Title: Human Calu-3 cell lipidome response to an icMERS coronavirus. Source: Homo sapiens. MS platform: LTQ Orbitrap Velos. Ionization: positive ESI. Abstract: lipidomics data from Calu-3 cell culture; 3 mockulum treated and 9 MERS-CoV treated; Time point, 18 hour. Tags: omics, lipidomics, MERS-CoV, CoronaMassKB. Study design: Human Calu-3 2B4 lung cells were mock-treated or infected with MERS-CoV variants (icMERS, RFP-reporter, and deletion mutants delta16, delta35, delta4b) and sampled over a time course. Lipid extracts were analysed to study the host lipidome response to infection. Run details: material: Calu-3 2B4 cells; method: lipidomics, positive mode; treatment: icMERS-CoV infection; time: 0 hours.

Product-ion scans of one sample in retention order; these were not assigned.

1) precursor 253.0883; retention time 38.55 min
81.0418 | 32; 109.1230 | 55; 123.0999 | 67; 138.0609 | 68; 139.1272 | 35; 151.1050 | 78; 165.1395 | 31; 179.1674 | 58; 181.1673 | 46; 193.0520 | 309; 194.0451 | 49; 195.0187 | 588; 196.1287 | 127; 197.0917 | 44; 207.0112 | 49; 210.9749 | 589; 217.2063 | 118; 225.1967 | 71; 235.1567 | 999; 236.2420 | 122

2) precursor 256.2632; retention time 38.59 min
86.0837 | 79; 102.0894 | 82; 110.9209 | 48; 123.1034 | 34; 125.9994 | 47; 137.0648 | 55; 156.1516 | 56; 168.0947 | 69; 176.2016 | 68; 181.1431 | 46; 188.0948 | 58; 195.1953 | 35; 196.0668 | 455; 197.0772 | 195; 198.1758 | 96; 201.1400 | 45; 212.1476 | 74; 213.1147 | 51; 214.1579 | 217; 215.8960 | 102; 220.1573 | 180; 221.2437 | 122; 222.2694 | 67; 224.2074 | 76; 227.2325 | 43; 238.1745 | 999; 239.1342 | 519; 240.1981 | 52

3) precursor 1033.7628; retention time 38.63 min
253.0878 | 86; 496.1770 | 150; 620.3203 | 118; 629.4872 | 94; 751.0679 | 128; 754.6437 | 98; 832.4666 | 90; 865.6291 | 154; 867.6163 | 123; 903.1373 | 93; 904.0300 | 84; 913.8439 | 273; 914.6706 | 243; 915.6828 | 112; 922.4993 | 94; 948.5921 | 999; 949.5698 | 612; 955.7008 | 92; 957.5178 | 144; 963.1929 | 236; 975.5422 | 155; 976.4799 | 96; 997.6750 | 354; 998.7136 | 380; 1004.4512 | 167; 1007.7867 | 131; 1015.5065 | 317; 1016.6668 | 452

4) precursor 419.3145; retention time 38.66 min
71.0980 | 89; 85.0479 | 231; 113.0274 | 33; 127.0225 | 714; 141.0209 | 46; 148.9404 | 77; 261.0235 | 54; 275.0670 | 999; 289.2281 | 56; 293.1465 | 380

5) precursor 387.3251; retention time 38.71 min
173.0901 | 75; 201.1076 | 999; 202.0807 | 33; 219.0666 | 65; 369.3471 | 149

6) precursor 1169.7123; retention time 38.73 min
249.1387 | 111; 507.5078 | 242; 574.5294 | 124; 642.8941 | 181; 707.3987 | 87; 723.3422 | 187; 749.3895 | 208; 791.6100 | 302; 792.4526 | 250; 839.5010 | 295; 864.2939 | 131; 904.9153 | 286; 977.6522 | 168; 1007.8860 | 134; 1010.7396 | 226; 1012.9601 | 406; 1029.3854 | 139; 1049.9852 | 106; 1083.5875 | 158; 1090.4628 | 198; 1094.1071 | 775; 1110.1903 | 999; 1112.3822 | 358; 1123.8850 | 182; 1125.8348 | 260; 1126.9689 | 124; 1134.1104 | 819; 1152.9130 | 518

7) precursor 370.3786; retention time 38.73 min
116.9679 | 414; 118.9832 | 36; 195.0361 | 999; 268.9496 | 78; 282.3154 | 67; 300.3259 | 209; 310.9958 | 36; 352.3592 | 65

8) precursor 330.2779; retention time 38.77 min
130.0677 | 109; 137.1708 | 129; 176.9727 | 167; 195.0326 | 74; 206.9012 | 187; 215.2183 | 109; 224.9647 | 85; 228.1868 | 83; 235.1288 | 93; 251.0930 | 164; 252.0480 | 182; 253.0605 | 586; 254.2335 | 125; 255.0851 | 176; 256.2814 | 174; 258.1663 | 76; 269.2516 | 116; 270.2714 | 568; 271.2702 | 111; 275.3198 | 85; 284.1756 | 139; 285.1823 | 143; 288.2316 | 111; 302.3295 | 148; 312.3292 | 999; 313.1575 | 734; 321.3424 | 100; 322.2560 | 79

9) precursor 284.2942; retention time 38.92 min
83.0714 | 47; 84.0932 | 33; 109.1318 | 45; 111.0945 | 49; 114.0466 | 42; 123.0745 | 56; 136.0876 | 56; 150.1257 | 43; 156.1585 | 33; 165.0938 | 49; 179.2166 | 34; 183.2010 | 39; 184.0307 | 34; 186.1923 | 63; 192.1640 | 37; 193.2084 | 37; 196.2072 | 34; 200.0580 | 47; 203.0551 | 90; 210.1863 | 50; 224.2737 | 106; 226.2366 | 62; 229.2837 | 54; 238.0894 | 37; 240.0824 | 48; 249.2710 | 460; 266.1881 | 642; 267.2313 | 999

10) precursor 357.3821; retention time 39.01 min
107.9767 | 56; 121.0572 | 64; 128.9543 | 84; 131.8605 | 70; 137.0567 | 78; 157.0634 | 70; 180.0196 | 68; 229.9528 | 78; 297.1995 | 93; 339.3456 | 999

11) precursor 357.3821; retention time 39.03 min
115.1267 | 36; 121.1624 | 38; 225.1317 | 34; 227.1370 | 60; 267.0487 | 46; 269.1846 | 163; 273.1374 | 86; 282.3419 | 56; 283.2261 | 57; 285.3212 | 34; 296.3490 | 32; 297.2724 | 79; 298.2779 | 63; 299.3744 | 64; 300.0791 | 31; 301.3406 | 61; 312.3298 | 359; 315.2022 | 124; 321.2686 | 45; 339.3125 | 999; 340.2145 | 154; 341.3083 | 148; 348.8041 | 65

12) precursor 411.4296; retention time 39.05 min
100.1400 | 144; 136.9038 | 65; 201.1573 | 56; 216.9536 | 999; 217.9823 | 51; 223.1195 | 48; 239.2792 | 80; 267.2119 | 65; 281.2114 | 45; 297.2659 | 43; 323.2269 | 96; 337.3027 | 78; 345.4172 | 64; 350.1599 | 63; 351.3216 | 246; 352.3818 | 104; 353.2159 | 51; 354.8578 | 83; 365.4255 | 78; 366.7197 | 64; 369.3089 | 160; 375.2850 | 118; 376.2935 | 91; 379.4481 | 83; 393.3832 | 936; 394.4210 | 352; 395.2927 | 54; 403.0517 | 47

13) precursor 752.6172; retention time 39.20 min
171.0995 | 192; 184.0959 | 84; 227.2531 | 51; 283.2621 | 999; 284.3022 | 61; 327.3624 | 32; 364.3718 | 50; 391.2815 | 31; 392.4457 | 50; 441.3683 | 891; 654.7037 | 41; 667.5400 | 35; 692.4686 | 42; 694.6414 | 54; 734.6215 | 117; 735.7290 | 182

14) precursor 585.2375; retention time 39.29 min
211.1191 | 241; 299.2957 | 37; 340.0087 | 230; 472.4554 | 43; 566.5439 | 56; 568.1246 | 999

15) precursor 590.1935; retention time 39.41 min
223.2109 | 44; 335.3039 | 40; 394.4603 | 35; 395.1886 | 43; 405.4370 | 99; 423.3793 | 43; 449.5415 | 61; 488.4447 | 61; 501.5428 | 50; 505.5366 | 48; 516.3878 | 49; 518.6588 | 36; 527.3429 | 50; 529.5911 | 94; 530.6440 | 141; 531.5903 | 120; 532.5249 | 34; 533.4378 | 52; 544.3553 | 47; 546.1566 | 48; 548.3552 | 55; 554.0087 | 40; 555.4996 | 54; 558.7758 | 40; 571.4914 | 270; 572.5497 | 546; 573.5118 | 999; 581.5506 | 105

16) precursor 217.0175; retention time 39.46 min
111.0611 | 78; 114.0978 | 63; 115.1446 | 83; 143.0389 | 39; 147.1682 | 74; 155.0842 | 552; 157.1317 | 999; 158.1228 | 108; 173.1358 | 668; 175.1687 | 76; 175.9350 | 237; 189.2332 | 59; 198.2141 | 35; 199.1361 | 537; 199.9347 | 61

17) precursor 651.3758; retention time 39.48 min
184.0730 | 70; 483.1928 | 106; 539.2548 | 999; 595.3167 | 473; 651.3795 | 86

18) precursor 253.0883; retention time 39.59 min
59.0399 | 201; 109.1385 | 35; 123.1249 | 45; 137.1463 | 57; 140.9228 | 33; 150.9326 | 56; 153.0797 | 34; 165.1527 | 36; 168.9944 | 46; 175.0842 | 38; 177.1636 | 32; 179.1003 | 41; 183.1528 | 59; 193.0226 | 373; 195.0302 | 630; 196.1402 | 255; 207.2175 | 97; 209.0419 | 50; 210.0396 | 48; 210.9822 | 659; 211.8322 | 35; 217.1018 | 134; 225.2040 | 43; 235.1083 | 999; 236.1794 | 185

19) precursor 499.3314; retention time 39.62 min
387.2083 | 139; 443.2706 | 999; 499.3336 | 145

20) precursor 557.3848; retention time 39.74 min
227.1301 | 105; 253.2636 | 89; 322.2074 | 60; 339.2226 | 86; 363.3541 | 59; 375.2133 | 63; 411.2821 | 59; 425.3451 | 153; 461.4398 | 60; 467.5219 | 71; 469.5429 | 115; 472.2128 | 102; 473.1063 | 109; 473.9200 | 62; 478.3729 | 69; 480.9373 | 78; 483.2749 | 134; 497.3857 | 118; 498.3185 | 77; 499.4287 | 241; 501.3134 | 179; 512.5374 | 77; 523.7382 | 60; 525.3839 | 64; 538.6677 | 180; 539.5861 | 999; 540.4543 | 482; 549.2366 | 158

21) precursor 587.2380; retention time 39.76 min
211.2363 | 149; 213.1795 | 52; 342.0872 | 85; 413.1960 | 34; 447.4438 | 113; 448.4782 | 35; 474.4556 | 236; 475.5573 | 73; 527.3992 | 63; 529.3493 | 56; 568.6632 | 99; 570.0698 | 999; 570.7263 | 35

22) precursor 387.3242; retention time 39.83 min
173.0386 | 119; 201.0663 | 999; 219.1145 | 92; 331.1440 | 68; 352.3168 | 60; 369.3367 | 72; 370.3187 | 70

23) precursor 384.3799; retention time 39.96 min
90.0987 | 34; 103.0029 | 97; 129.0062 | 32; 175.0900 | 57; 272.2373 | 33; 321.3015 | 33; 323.3636 | 999; 324.2808 | 49; 326.3446 | 49; 337.2793 | 91; 338.4193 | 90; 339.3233 | 39; 342.3248 | 32; 349.3025 | 43; 354.4355 | 60; 366.3759 | 902; 367.3312 | 271

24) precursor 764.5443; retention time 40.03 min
107.0850 | 30; 124.9370 | 52; 125.0005 | 42; 184.0733 | 999; 185.0774 | 95; 197.7807 | 31; 409.1722 | 144; 427.1834 | 130; 463.2203 | 150; 474.8209 | 31; 481.2298 | 125; 580.5906 | 31; 757.3836 | 34

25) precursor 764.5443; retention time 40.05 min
184.0033 | 155; 339.4012 | 104; 364.2370 | 46; 401.2465 | 39; 409.2557 | 249; 427.2727 | 50; 435.2686 | 103; 437.2776 | 96; 463.2691 | 251; 481.3153 | 75; 570.5287 | 121; 571.5378 | 41; 579.6603 | 228; 622.4462 | 41; 623.5592 | 999; 666.5555 | 76; 667.6282 | 81; 679.8714 | 34; 703.8830 | 33; 706.5703 | 34; 707.2258 | 47; 729.8220 | 36; 732.8022 | 42; 735.1199 | 32; 746.6282 | 418; 747.6626 | 218

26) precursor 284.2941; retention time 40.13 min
69.0973 | 73; 81.0523 | 79; 83.0440 | 56; 84.0325 | 90; 98.0896 | 33; 109.1311 | 53; 111.0894 | 63; 151.1138 | 53; 157.1037 | 80; 158.1233 | 33; 169.0400 | 33; 170.1479 | 33; 171.1751 | 49; 179.1326 | 53; 198.1477 | 34; 199.2296 | 31; 214.1725 | 54; 223.2059 | 48; 224.1477 | 54; 241.1929 | 36; 242.1770 | 93; 243.0442 | 31; 248.2805 | 94; 249.3010 | 418; 266.2491 | 999; 267.2202 | 898

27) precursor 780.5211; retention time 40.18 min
183.9831 | 598; 364.4298 | 63; 389.3540 | 85; 392.4026 | 86; 394.3657 | 78; 422.4214 | 74; 479.3636 | 102; 514.1378 | 100; 524.3483 | 100; 540.3392 | 100; 543.6199 | 72; 557.5978 | 80; 581.5585 | 102; 595.6219 | 80; 597.5852 | 108; 639.6274 | 652; 683.7894 | 88; 695.4330 | 109; 708.6592 | 176; 720.5411 | 117; 721.5710 | 743; 722.7233 | 124; 737.3455 | 120; 744.8720 | 106; 746.5739 | 95; 762.5626 | 999; 763.5704 | 160; 780.5199 | 642

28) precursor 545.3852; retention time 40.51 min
151.0308 | 58; 218.0579 | 46; 309.2904 | 47; 313.3493 | 47; 345.1506 | 52; 419.4598 | 79; 423.3186 | 52; 441.3066 | 45; 447.6799 | 46; 449.3846 | 62; 460.2120 | 51; 461.2809 | 73; 469.1553 | 118; 471.2119 | 63; 483.5358 | 52; 485.3903 | 183; 486.3041 | 113; 487.2114 | 291; 488.1588 | 66; 489.5610 | 99; 499.4795 | 93; 509.5105 | 49; 510.5284 | 57; 513.4673 | 50; 515.2432 | 45; 516.8182 | 53; 527.3928 | 999; 528.3221 | 321

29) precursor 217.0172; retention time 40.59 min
111.0287 | 51; 115.0526 | 51; 129.0699 | 32; 155.0830 | 413; 157.0453 | 999; 158.1883 | 60; 161.1419 | 45; 173.1012 | 659; 175.0669 | 99; 175.9957 | 196; 180.0991 | 33; 189.0645 | 30; 198.1404 | 31; 199.1299 | 497

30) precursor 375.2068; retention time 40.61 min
263.0833 | 307; 319.1456 | 971; 375.2083 | 999
